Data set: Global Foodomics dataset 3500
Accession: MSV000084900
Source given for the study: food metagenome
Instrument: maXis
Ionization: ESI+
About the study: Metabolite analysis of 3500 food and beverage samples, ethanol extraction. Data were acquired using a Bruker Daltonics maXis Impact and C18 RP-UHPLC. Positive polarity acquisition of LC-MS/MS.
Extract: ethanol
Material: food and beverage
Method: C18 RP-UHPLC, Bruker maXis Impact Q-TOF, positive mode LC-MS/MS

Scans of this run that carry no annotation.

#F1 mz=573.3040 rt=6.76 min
mz,intensity
155.0090,13
239.2361,4
313.2732,100
314.2755,22

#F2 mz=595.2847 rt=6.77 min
mz,intensity
120.9668,3
176.9906,11
194.9998,6
203.0508,10
265.0083,26
283.0186,64
284.0227,3
313.2734,57
314.2790,9
353.2678,6
357.0517,5
415.2207,44
416.2278,12
433.2344,17
434.2361,8
577.2722,3
595.2858,100

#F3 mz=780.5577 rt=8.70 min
mz,intensity
86.0942,5
146.9799,45
184.0718,100
185.0759,6
575.5031,12
576.5059,7
597.4835,32
598.4898,16
721.4799,28
722.4836,12
780.5526,46

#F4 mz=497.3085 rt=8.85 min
mz,intensity
185.0407,5
313.2737,13
314.2759,3
497.3080,100

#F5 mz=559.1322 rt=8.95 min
mz,intensity
208.0322,2
223.0641,9
224.0616,5
225.0557,11
227.0386,3
281.0519,3
285.0065,3
286.0074,4
287.0014,7
299.0626,4
300.0639,5
301.0616,9
302.0576,2
355.0750,2
356.0701,5
357.0692,13
358.0671,5
373.1056,3
497.3181,2
559.1318,100

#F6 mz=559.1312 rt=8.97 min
mz,intensity
223.0624,14
225.0564,11
227.0394,5
285.0097,7
287.0110,10
299.0659,5
300.0666,5
301.0602,15
355.0741,5
356.0696,8
357.0673,12
365.1081,5
413.3261,10
559.1313,100

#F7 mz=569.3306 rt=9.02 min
mz,intensity
85.1010,1
109.0996,1
185.0401,7
239.2367,2
257.0613,22
257.2513,1
258.0664,4
265.2510,1
313.2725,11
314.2769,2
319.2614,2
385.2936,6
407.2744,5
408.2816,1
457.3108,3
458.3194,3
479.2984,9
480.2994,4
569.3299,100

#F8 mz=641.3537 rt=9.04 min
mz,intensity
185.0392,9
257.0621,79
258.0689,10
313.2719,11
329.0827,28
330.0871,4
385.2945,15
407.2737,5
457.3213,6
479.2973,26
480.3090,6
529.3312,8
551.3207,32
552.3212,8
641.3505,100

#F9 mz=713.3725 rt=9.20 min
mz,intensity
257.0612,11
306.2783,4
313.2745,4
329.0826,30
330.0885,4
401.1062,12
479.3043,5
551.3240,4
577.5262,8
597.4152,21
598.4172,13
623.3464,4
713.3690,100

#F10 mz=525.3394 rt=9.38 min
mz,intensity
185.0407,7
341.3052,13
435.3061,2
522.5972,4
523.5994,2
525.3392,100

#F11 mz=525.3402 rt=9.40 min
mz,intensity
185.0420,6
186.0429,1
341.3046,12
342.3076,3
413.3289,1
414.3359,1
435.3127,1
522.6025,1
523.6032,1
525.3403,100

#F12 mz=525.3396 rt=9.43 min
mz,intensity
185.0419,10
341.3069,14
342.3031,3
522.5988,5
523.6080,4
525.3400,100

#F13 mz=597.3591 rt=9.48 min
mz,intensity
95.0866,5
109.0987,3
185.0414,16
225.0700,3
257.0608,15
267.2730,5
285.2813,4
341.3047,15
342.2999,3
347.2908,3
413.3273,22
414.3326,5
435.3067,17
436.3116,5
485.3442,10
486.3510,2
507.2844,3
507.3300,32
508.3346,7
509.3374,3
597.3620,100

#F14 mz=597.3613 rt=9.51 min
mz,intensity
185.0406,4
257.0626,14
258.0685,2
267.2712,1
268.2669,1
341.3049,6
342.3083,2
347.2927,1
357.0683,1
413.3253,3
414.3287,1
435.3125,3
436.3085,1
485.3461,2
486.3580,1
507.3293,5
508.3372,2
525.3414,1
597.3615,100

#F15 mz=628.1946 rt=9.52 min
mz,intensity
73.0464,7
149.0454,5
167.0538,7
207.0332,6
223.0623,53
224.0619,11
225.0434,23
226.0425,6
266.9984,8
281.0496,11
282.0491,5
285.0084,36
286.0087,13
297.0839,8
299.0613,49
300.0628,16
301.0617,6
341.0171,6
355.0692,100
356.0696,32
357.0685,20
359.0286,24
360.0290,8
361.0249,5
371.1012,21
372.1035,7
373.0903,8
429.0860,9
445.1189,4

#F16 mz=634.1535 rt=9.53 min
mz,intensity
149.0438,2
223.0617,10
224.0642,6
225.0586,5
226.0434,2
226.0605,3
227.0378,2
283.0515,2
285.0099,4
287.0050,5
300.0604,7
301.0599,6
302.0603,4
303.0593,2
355.0667,6
356.0746,6
357.0676,10
358.0640,9
359.0680,4
360.0408,2
361.0211,3
362.0262,5
411.3437,4
634.1511,100

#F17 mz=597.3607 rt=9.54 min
mz,intensity
85.1000,2
147.0658,1
185.0402,13
225.0745,2
257.0615,21
258.0667,2
267.2704,2
285.2803,2
341.3058,11
342.3083,3
347.2927,2
413.3242,10
414.3252,2
435.3091,5
436.3098,1
485.3508,3
486.3515,1
507.3287,11
508.3303,3
595.3817,1
597.3620,100

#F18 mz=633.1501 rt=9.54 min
mz,intensity
73.0467,2
167.0553,4
223.0634,8
224.0643,6
225.0420,6
225.0626,10
226.0421,4
227.0418,3
283.0496,4
285.0042,3
286.0092,6
287.0052,4
297.0826,3
299.0649,5
300.0603,8
301.0605,15
302.0670,3
355.0694,12
356.0709,6
357.0664,22
358.0641,4
359.0235,4
359.0637,4
360.0322,5
361.0277,3
372.0993,2
373.1014,3
375.0759,2
411.3471,3
431.0857,3
489.3952,2
633.1494,100

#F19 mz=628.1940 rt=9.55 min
mz,intensity
73.0456,7
149.0394,9
167.0555,12
223.0629,65
224.0650,15
225.0448,35
226.0478,5
266.9981,8
281.0482,14
285.0079,48
286.0102,18
287.0050,15
297.0812,7
299.0627,68
300.0609,19
301.0599,8
303.0191,6
341.0165,6
355.0173,5
355.0691,100
356.0673,39
357.0674,19
358.0646,9
359.0274,41
360.0275,14
361.0288,8
371.0993,25
372.0988,10
429.0898,16
625.0393,6

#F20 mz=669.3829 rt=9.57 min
mz,intensity
185.0410,4
257.0606,25
258.0704,4
329.0797,9
341.3020,4
413.3276,3
435.3094,5
485.3439,6
486.3490,3
507.3294,26
508.3325,8
575.5035,14
576.5046,3
579.3433,5
669.3842,100

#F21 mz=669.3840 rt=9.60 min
mz,intensity
145.0458,1
185.0399,2
257.0612,16
311.2942,1
329.0828,15
330.0837,2
341.3032,4
342.3050,1
413.3254,2
507.3286,5
508.3293,2
575.5047,5
576.5046,2
579.3517,3
580.3586,1
669.3822,100

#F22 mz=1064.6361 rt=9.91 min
mz,intensity
152.0679,5
220.0362,15
430.1105,4
448.1241,5
466.1293,8
599.5037,100
600.5067,45
601.5152,8
603.5349,5
818.5328,15
819.5398,8
1064.6245,5

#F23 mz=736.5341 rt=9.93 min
mz,intensity
184.0739,2
306.2784,2
307.2849,1
482.3215,1
575.4998,2
576.5077,1
736.5331,100

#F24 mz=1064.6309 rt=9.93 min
mz,intensity
152.0693,7
220.0354,12
466.1330,8
599.5043,100
600.5075,46
601.5159,7
603.5316,8
818.5314,16
819.5403,9
1064.6259,7

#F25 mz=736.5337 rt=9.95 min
mz,intensity
184.0713,1
482.3042,1
733.5460,1
736.5339,100

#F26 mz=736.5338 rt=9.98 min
mz,intensity
482.3113,1
736.5344,100

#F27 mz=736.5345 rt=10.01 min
mz,intensity
556.4736,1
575.4981,1
601.5250,1
736.5338,100

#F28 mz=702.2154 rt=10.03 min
mz,intensity
149.0443,13
167.0549,7
184.0726,7
223.0628,39
224.0615,9
225.0419,16
266.9969,7
281.0487,12
282.0469,5
285.0087,29
286.0071,8
297.0816,8
299.0613,46
300.0618,10
301.0601,7
341.0184,10
342.0203,5
355.0692,100
356.0712,28
357.0687,22
359.0291,38
360.0277,15
361.0269,7
371.1013,22
372.1035,8
373.0869,5
429.0890,23
430.0898,9
431.0862,5
445.1220,7
446.1222,5
601.5173,6
602.5217,4

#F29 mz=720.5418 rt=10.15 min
mz,intensity
184.0721,4
537.5038,1
576.5087,3
577.5176,4
578.5286,1
599.5034,2
600.5233,2
601.5142,1
621.4855,3
622.4869,2
623.4970,3
717.4449,1
720.5399,100

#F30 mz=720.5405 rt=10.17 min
mz,intensity
120.9675,1
184.0711,12
540.4670,1
575.4995,2
576.5054,5
577.5183,5
599.5001,4
600.5167,1
601.5177,2
602.5375,1
621.4846,4
622.4871,2
623.5031,4
717.4453,2
717.5133,1
720.5386,100

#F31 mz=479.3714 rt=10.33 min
mz,intensity
477.2875,5
479.3713,100

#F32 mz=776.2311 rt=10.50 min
mz,intensity
73.0460,5
149.0436,9
167.0551,8
184.0727,12
223.0634,31
224.0625,8
225.0439,11
281.0512,12
285.0084,19
286.0107,5
297.0821,9
299.0613,53
300.0614,11
301.0589,6
341.0163,8
355.0693,100
356.0696,36
357.0656,21
358.0661,5
359.0265,34
360.0301,15
361.0284,8
371.1013,32
372.1027,12
373.0938,8
415.0365,7
429.0895,22
430.0915,7
431.0888,5
445.1191,9

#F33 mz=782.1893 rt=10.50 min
mz,intensity
184.0721,64
223.0634,4
225.0580,4
286.0131,3
287.0072,5
299.0612,5
300.0615,4
301.0587,4
355.0672,6
356.0726,7
357.0659,11
358.0684,9
359.0268,5
360.0256,3
361.0280,7
362.0249,3
371.0999,4
372.0975,3
373.1002,4
374.0987,3
432.0870,3
782.1874,100

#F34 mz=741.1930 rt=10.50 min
mz,intensity
73.0470,7
147.0633,14
149.0430,37
167.0534,37
207.0327,7
221.0818,10
225.0426,24
239.0948,33
240.0967,7
250.2509,7
262.2519,65
263.2539,11
280.2650,7
281.0499,41
282.0525,8
285.0063,10
299.0600,100
300.0632,30
301.0604,15
341.0160,15
344.9724,17
355.0685,24
356.0710,9
359.0291,70
360.0291,30
361.0239,12
415.0363,38
416.0378,13
417.0406,10
429.0925,13
503.1055,8
532.5126,10
544.5084,24
545.5125,9
546.5278,7
562.5179,17

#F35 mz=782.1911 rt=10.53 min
mz,intensity
184.0723,100
185.0763,5
782.1880,10

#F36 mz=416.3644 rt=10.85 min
mz,intensity
122.0710,4
150.0665,26
151.0742,100
152.0778,15
177.0919,9
191.1054,17
416.3643,28

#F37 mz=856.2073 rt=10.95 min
mz,intensity
167.0553,4
223.0634,14
224.0651,3
225.0440,4
225.0616,4
239.0946,4
266.9918,3
281.0485,5
283.0172,7
285.0087,7
286.0111,4
287.0052,5
297.0802,6
299.0613,21
300.0615,7
301.0609,8
341.0146,3
343.0188,4
355.0696,38
356.0709,32
357.0685,40
358.0688,12
359.0334,7
360.0319,6
361.0263,11
371.1034,9
372.1010,7
373.0992,10
374.1043,4
417.0353,3
429.0910,5
430.0902,6
431.0880,9
432.0864,4
447.1130,4
856.2099,100

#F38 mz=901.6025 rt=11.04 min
mz,intensity
87.0442,5
99.0791,3
533.3279,4
592.3704,4
601.5183,10
602.5159,3
649.4125,4
707.4561,4
766.4853,3
899.1232,4
899.6136,3
901.5981,100

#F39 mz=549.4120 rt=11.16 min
mz,intensity
127.1116,5
327.2126,2
327.2512,14
328.2571,3
349.2347,11
350.2220,2
355.2812,6
377.2679,2
383.3174,26
384.3189,10
405.2974,12
406.2992,4
547.3610,2
549.4131,100

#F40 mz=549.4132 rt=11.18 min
mz,intensity
109.1004,3
127.1103,15
155.1424,2
183.1753,8
327.2526,22
328.2590,4
349.2389,6
350.2365,2
355.2839,4
383.3149,39
384.3192,9
405.2981,16
406.3000,3
411.3484,2
549.4139,100
